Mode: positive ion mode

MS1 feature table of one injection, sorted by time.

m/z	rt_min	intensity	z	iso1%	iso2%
546.897	7.07	7.2e3	-	-	-
632.326	7.07	6.4e3	-	-	-
630.303	7.07	6.2e3	-	-	-
536.367	7.07	5.7e3	-	-	-
600.403	7.07	7.3e3	1	33	-
315.651	7.07	6.5e3	2	38	-
631.328	7.08	2.7e4	1	24	-
614.336	7.08	1.1e4	1	27	-
332.626	7.08	7.3e3	2	37	-
473.347	7.08	6.2e3	-	-	-
735.414	7.08	5.8e3	1	43	-
468.389	7.09	9.6e3	-	-	-
570.467	7.09	7.0e3	1	34	-
429.320	7.10	9.2e3	1	25	-
424.361	7.10	4.8e3	-	-	-
385.291	7.11	7.4e3	1	28	-
441.296	7.12	1.3e4	1	26	-
490.330	7.12	1.2e4	1	26	-
503.243	7.12	7.0e3	-	-	-
472.358	7.12	5.0e3	-	-	-
369.350	7.12	4.6e3	-	-	-
530.321	7.13	3.5e4	1	24	-
508.568	7.13	6.5e3	-	-	-
234.040	7.13	5.9e3	-	-	-
297.241	7.13	4.7e3	-	-	-
367.319	7.13	1.3e4	1	24	-
273.650	7.13	1.3e4	-	-	-
229.139	7.13	5.0e3	-	-	-
403.283	7.14	1.6e4	1	28	-
221.120	7.14	6.0e3	-	-	-
425.266	7.14	3.0e4	1	25	-
237.222	7.14	1.2e4	-	-	-
413.219	7.14	1.2e4	1	22	-
428.339	7.14	5.7e3	-	-	-
454.387	7.14	4.6e3	-	-	-
550.623	7.15	2.6e4	1	5	-
311.257	7.15	1.8e4	1	19	-
184.112	7.15	1.3e4	-	-	-
329.268	7.15	1.1e4	1	22	-
634.337	7.15	9.5e3	1	32	-
513.294	7.15	5.0e3	-	-	-
295.176	7.15	1.3e4	-	-	-
219.210	7.15	5.0e3	-	-	-
351.249	7.15	5.0e3	-	-	-
286.681	7.15	5.0e3	-	-	-
167.012	7.16	5.5e3	-	-	-
149.084	7.16	4.9e3	-	-	-
488.357	7.16	2.4e4	-	-	-
371.264	7.16	1.3e4	-	-	-
339.288	7.16	9.8e3	1	23	-
214.917	7.16	8.6e3	-	-	-
475.279	7.16	8.4e3	-	-	-
412.777	7.16	5.9e3	-	-	-
229.142	7.16	5.2e3	-	-	-
217.107	7.17	6.3e3	-	-	-
507.271	7.17	3.1e4	-	-	-
530.342	7.17	2.2e4	1	29	-
225.911	7.17	8.1e3	-	-	-
234.040	7.17	5.9e3	-	-	-
427.304	7.18	4.9e3	-	-	-
603.534	7.18	4.7e3	-	-	-
125.084	7.18	8.7e3	-	-	-
261.127	7.18	4.8e3	-	-	-
341.178	7.19	2.6e4	1	20	-
588.341	7.19	6.2e3	-	-	-
752.527	7.19	6.1e3	-	-	-
574.373	7.19	6.0e3	-	-	-
325.200	7.19	5.7e3	-	-	-
824.547	7.19	5.1e3	-	-	-
359.151	7.20	8.9e3	1	26	-
567.271	7.20	8.4e3	-	-	-
388.392	7.20	7.1e3	1	33	-
604.429	7.20	5.0e3	-	-	-
285.221	7.20	1.2e4	-	-	-
525.254	7.20	4.7e3	-	-	-
513.269	7.21	6.6e3	-	-	-
504.779	7.21	5.9e3	1	41	-
300.289	7.21	1.3e4	1	23	-
502.260	7.21	1.1e4	-	-	-
463.254	7.21	1.0e4	-	-	-
468.110	7.21	7.9e3	-	-	-
479.247	7.21	4.7e3	-	-	-
477.316	7.22	2.6e4	2	44	-
953.628	7.22	1.5e4	1	59	39
470.547	7.22	1.4e4	-	-	-
478.319	7.22	1.4e4	2	29	-
471.828	7.22	1.3e4	-	-	-
975.604	7.22	1.3e4	1	49	24
423.287	7.22	1.2e4	1	20	-
987.566	7.22	1.2e4	1	47	63
244.651	7.22	1.0e4	1	24	-
926.552	7.22	7.6e3	1	50	-
447.282	7.22	7.6e3	-	-	-
736.933	7.22	6.5e3	2	87	-
991.582	7.22	6.3e3	1	47	-
563.272	7.22	5.1e3	-	-	-
717.964	7.22	4.7e3	-	-	-
813.681	7.22	4.6e3	-	-	-
467.942	7.22	3.6e4	-	-	-
392.291	7.22	2.9e4	1	19	-
450.333	7.22	2.8e4	1	22	-
469.111	7.22	2.8e4	-	-	-
466.942	7.22	2.5e4	-	-	-
953.622	7.22	1.5e4	1	58	39
471.836	7.22	1.4e4	-	-	-
265.166	7.22	1.4e4	-	-	-
975.611	7.22	1.3e4	1	48	24
716.589	7.22	1.1e4	1	59	41
506.294	7.22	1.1e4	-	-	-
735.417	7.22	9.0e3	1	46	-
468.101	7.22	8.4e3	-	-	-
429.781	7.22	6.3e3	2	40	-
263.234	7.22	6.0e3	-	-	-
262.630	7.22	4.9e3	-	-	-
266.167	7.22	4.7e3	-	-	-
253.652	7.23	2.4e4	2	24	-
484.250	7.23	1.9e4	-	-	-
456.622	7.23	1.8e4	-	-	-
261.646	7.23	1.0e4	-	-	-
282.143	7.23	9.6e3	-	-	-
425.304	7.23	8.1e3	1	29	-
274.171	7.23	5.7e3	-	-	-
908.539	7.23	4.9e3	1	73	-
283.137	7.24	6.1e3	-	-	-
507.335	7.25	5.4e3	2	49	-
379.282	7.25	8.3e3	1	25	-
473.301	7.25	5.2e3	-	-	-
445.116	7.26	5.8e3	1	33	-
666.477	7.26	5.1e3	-	-	-
824.555	7.26	5.0e3	-	-	-
804.548	7.26	2.5e4	1	34	-
867.541	7.26	1.4e4	1	47	13
274.673	7.26	9.3e3	2	40	-
893.556	7.26	8.7e3	1	50	26
741.532	7.26	5.7e3	1	63	-
445.122	7.26	5.4e3	-	-	-
342.307	7.26	4.6e3	-	-	-
564.267	7.27	1.1e4	1	39	-
798.541	7.27	8.2e3	-	-	-
282.277	7.27	5.5e3	-	-	-
768.575	7.27	6.9e3	-	-	-
548.295	7.28	3.5e4	1	22	-
104.107	7.28	1.1e4	-	-	-
485.113	7.28	9.8e3	1	45	32
496.340	7.28	4.8e3	-	-	-
341.303	7.28	2.0e4	-	-	-
335.152	7.28	9.8e3	1	22	-
197.172	7.29	1.8e4	-	-	-
317.178	7.29	1.6e4	1	20	-
282.635	7.29	1.2e4	-	-	-
142.977	7.29	7.3e3	-	-	-
340.393	7.30	1.5e4	-	-	-
265.650	7.30	5.8e3	-	-	-
751.411	7.30	1.4e4	1	39	-
234.037	7.30	7.5e3	-	-	-
354.293	7.30	5.9e3	-	-	-
514.327	7.31	3.1e4	1	23	-
492.572	7.31	7.9e3	-	-	-
515.329	7.31	7.5e3	-	-	-
460.271	7.32	4.8e3	-	-	-
456.226	7.32	7.1e3	-	-	-
384.382	7.32	5.5e3	-	-	-
265.250	7.32	4.8e3	-	-	-
374.259	7.33	1.5e4	2	45	-
319.192	7.33	1.1e4	1	22	-
423.259	7.33	8.9e3	1	31	-
206.105	7.33	6.8e3	-	-	-
393.228	7.33	6.1e3	-	-	-
319.196	7.33	1.1e4	1	21	-
189.130	7.33	8.8e3	2	39	-
534.388	7.33	5.2e3	-	-	-
536.408	7.34	7.0e3	-	-	-
490.425	7.35	7.8e3	-	-	-
427.299	7.35	7.0e3	-	-	-
229.142	7.35	6.0e3	-	-	-
417.239	7.35	4.6e3	1	21	-
326.305	7.36	1.9e4	1	22	-
428.332	7.37	7.1e3	1	28	-
337.103	7.37	4.6e3	-	-	-
437.194	7.38	4.6e3	-	-	-
361.234	7.39	1.5e4	-	-	-
371.264	7.39	1.1e4	-	-	-
184.985	7.39	9.6e3	-	-	-
217.104	7.39	7.6e3	-	-	-
472.364	7.39	5.8e3	-	-	-
305.246	7.39	4.8e3	-	-	-
665.464	7.39	8.2e3	-	-	-
143.958	7.39	7.6e3	-	-	-
234.040	7.39	7.6e3	-	-	-
149.081	7.39	5.3e3	-	-	-
552.323	7.39	4.5e3	-	-	-
478.328	7.40	7.3e3	1	26	-
412.778	7.40	5.2e3	-	-	-
166.106	7.40	5.0e3	-	-	-
751.392	7.40	1.7e4	1	44	16
496.338	7.40	1.4e4	1	19	-
225.911	7.40	6.6e3	-	-	-
614.483	7.40	4.7e3	1	39	-
134.117	7.41	4.9e3	-	-	-
229.139	7.41	6.2e3	-	-	-
